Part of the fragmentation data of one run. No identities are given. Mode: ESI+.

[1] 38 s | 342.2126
++++ (>70%): 135.1016. ++ (10-30%): 342.2122 89.0597. + (<10%): 117.0914.

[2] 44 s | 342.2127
++++ (>70%): 135.1016. ++ (10-30%): 342.2124 89.0597. + (<10%): 117.0911.

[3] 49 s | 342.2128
++++ (>70%): 135.1016. ++ (10-30%): 342.2126 89.0598.

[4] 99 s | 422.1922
++++ (>70%): 107.0492. +++ (30-70%): 108.0525. ++ (10-30%): 109.0549.

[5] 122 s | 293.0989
++++ (>70%): 293.0994. + (<10%): 277.2358 201.1130.

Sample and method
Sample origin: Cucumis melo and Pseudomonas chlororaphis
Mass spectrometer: Q Exactive
Preparation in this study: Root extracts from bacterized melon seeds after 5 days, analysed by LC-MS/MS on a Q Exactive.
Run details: time: 5 days; strain: 3610; material: seed root; setting: root position: extremo
Project: Bacterized roots 3
